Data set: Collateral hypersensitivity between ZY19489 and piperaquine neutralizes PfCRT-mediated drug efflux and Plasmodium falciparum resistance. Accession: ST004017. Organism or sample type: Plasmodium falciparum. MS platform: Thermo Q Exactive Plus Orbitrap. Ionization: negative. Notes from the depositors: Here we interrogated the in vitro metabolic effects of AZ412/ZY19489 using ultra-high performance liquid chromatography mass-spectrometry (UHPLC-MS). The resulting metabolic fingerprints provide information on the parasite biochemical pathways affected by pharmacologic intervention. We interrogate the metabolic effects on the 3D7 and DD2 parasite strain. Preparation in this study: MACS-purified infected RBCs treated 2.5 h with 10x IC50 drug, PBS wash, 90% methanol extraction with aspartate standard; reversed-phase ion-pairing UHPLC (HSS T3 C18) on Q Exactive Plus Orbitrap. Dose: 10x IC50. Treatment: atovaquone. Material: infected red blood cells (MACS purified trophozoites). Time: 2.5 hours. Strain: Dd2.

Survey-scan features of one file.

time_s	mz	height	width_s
81	113.024	3.5e5	8
81	735.272	1.8e5	8
82	238.091	2.4e5	8
82	131.035	1.3e5	11
83	713.290	3.6e5	6
83	238.089	2.6e5	8
84	101.024	4.1e5	12
84	221.067	2.8e5	19
84	237.087	2.4e5	5
84	237.129	9.1e4	9
85	237.098	1.8e5	8
86	658.257	2.1e5	4
86	422.144	9.1e4	6
87	378.111	4.3e5	6
87	603.224	8.7e4	5
87	320.075	2.2e5	6
87	561.177	1.4e5	6
88	228.064	3.5e5	9
88	425.146	2.9e5	5
88	506.144	1.2e5	5
89	281.031	3.4e5	5
89	464.097	1.1e5	5
90	222.015	1.9e5	8
97	308.208	6.0e5	347
97	140.108	4.0e5	299
97	187.109	6.5e4	4
97	116.072	5.9e5	2
97	195.087	2.4e5	5
97	209.067	7.2e4	4
98	223.082	2.6e5	6
99	309.211	9.1e4	346
100	198.075	2.4e5	5
100	184.059	7.6e4	5
104	127.001	9.1e4	65
105	211.001	1.0e5	6
106	128.072	1.4e5	4
113	168.067	1.4e5	10
114	173.093	9.6e4	5
124	230.047	1.0e5	6
139	132.012	1.3e5	4
142	202.987	1.2e5	68
142	253.086	6.6e4	5
145	217.003	4.2e5	121
145	300.127	8.8e4	82
147	387.118	7.7e4	27
154	198.075	7.6e4	8
155	283.164	1.1e5	5
156	212.090	2.0e5	7
156	288.077	6.7e4	7
167	198.075	8.8e4	8
168	212.090	2.3e5	7
168	283.164	1.4e5	5
168	288.077	7.0e4	8
169	226.075	6.6e4	6
177	262.070	1.1e5	7
182	155.002	7.5e4	122
186	217.034	8.5e4	6
193	189.052	1.0e5	8
199	253.086	7.1e4	8
213	244.014	8.1e4	21
214	373.210	1.3e5	7
215	160.935	4.8e5	19
215	116.929	4.1e5	298
215	204.942	8.1e4	16
217	128.035	6.7e5	10
217	293.099	3.7e5	8
217	245.971	1.9e5	10
217	147.043	1.3e5	10
217	159.939	1.2e5	25
217	200.093	9.7e4	10
217	478.099	7.4e4	10
218	102.056	4.6e5	10
218	183.971	8.8e4	11
219	146.033	1.7e5	4
219	146.060	1.1e5	2
219	146.065	8.3e4	7
220	146.043	2.2e5	5
220	331.046	1.5e5	13
222	146.049	1.6e5	5
222	146.050	7.7e4	8
222	146.058	1.0e5	4
222	146.034	6.5e4	5
224	168.028	8.9e4	22
225	228.049	1.4e5	21
233	135.045	4.9e5	278
240	229.083	6.8e5	10
244	243.099	4.9e5	10
248	137.041	6.2e5	9
248	88.040	6.8e4	12
249	214.033	1.1e5	12
250	287.050	1.5e5	8
258	171.041	4.5e5	9
258	189.052	3.0e5	8
258	211.034	7.1e4	9
260	382.174	1.8e5	8
269	246.073	1.9e5	10
296	203.067	1.1e5	12
307	333.059	7.0e4	7
317	241.012	3.7e5	8
334	179.056	8.7e4	10
337	425.081	5.7e5	6
340	135.030	1.2e5	7
385	246.075	1.2e5	7
385	158.939	6.6e4	215
398	232.975	9.0e4	113
401	267.074	1.0e5	6
403	547.121	2.2e5	10
423	247.094	3.1e5	14
425	467.035	1.1e5	7
428	304.115	7.1e4	9
429	249.978	1.8e5	183
429	155.002	1.7e5	54
429	211.001	1.2e5	9
429	105.017	1.1e5	27
429	127.001	8.3e4	72
429	217.003	6.7e5	47
429	202.987	1.2e5	181
429	291.989	1.1e5	33
432	383.115	1.9e5	4
432	264.161	1.9e5	5
433	302.116	9.4e4	4
433	178.973	3.8e5	7
433	153.016	1.7e5	6
434	216.928	3.7e5	8
434	174.947	1.9e5	19
434	152.019	1.4e5	6
434	254.959	1.2e5	7
435	314.906	3.6e5	8
435	100.934	2.3e5	4
435	269.923	7.1e4	7
436	196.951	5.8e5	3
436	197.895	1.2e5	14
436	159.965	1.1e5	12
438	194.927	2.6e5	4
438	194.967	2.6e5	2
438	139.980	2.2e5	15
438	495.867	1.1e5	12
438	292.959	1.1e5	7
438	292.914	1.0e5	8
438	176.952	6.7e4	5
438	89.024	4.2e5	72
438	398.886	3.3e5	12
438	194.975	1.2e5	5
438	122.966	1.2e5	15
438	194.917	8.9e4	9
439	496.863	4.7e5	11
439	510.859	2.5e5	14
439	684.832	3.8e5	8
439	156.103	3.6e5	5
439	141.092	3.1e5	6
439	195.951	1.8e5	8
439	397.890	9.6e4	12
439	782.809	7.8e4	8
439	300.909	7.5e4	14
440	158.925	2.2e5	9
440	178.940	1.9e5	10
440	156.991	1.4e5	11
440	757.921	1.3e5	9
442	194.952	1.3e5	11
442	117.929	9.7e4	14
442	176.939	7.2e4	9
442	132.946	7.2e4	12
442	194.907	7.2e4	5
442	194.984	7.2e4	4
442	292.935	6.6e4	11
442	194.942	3.6e5	8
442	392.905	2.6e5	9
442	220.943	1.4e5	15
443	194.950	3.0e5	9
443	608.836	1.4e5	12
443	292.930	1.3e5	10
443	194.911	8.5e4	6
443	100.934	2.8e5	13
443	194.975	1.1e5	8
443	624.801	7.7e4	12
444	130.944	2.8e5	16
444	292.917	1.4e5	4
444	706.814	7.3e4	11
444	218.103	6.6e4	2
446	412.882	4.5e5	15
446	208.075	1.5e5	4
446	270.075	1.2e5	4
446	231.099	9.9e4	7
446	254.959	9.3e4	6
446	204.124	8.5e4	6
446	261.028	7.0e4	6
447	96.971	1.5e5	7
447	193.035	1.3e5	9
447	96.963	9.9e4	6
447	140.986	8.6e4	7
447	115.921	7.9e4	9
448	217.003	1.6e5	5
448	218.103	1.2e5	11
448	178.973	3.8e5	14
448	110.976	1.7e5	4
448	208.953	1.7e5	4
448	238.107	9.2e4	4
448	304.230	7.0e4	7
448	122.976	6.6e4	5
449	190.971	2.3e5	4
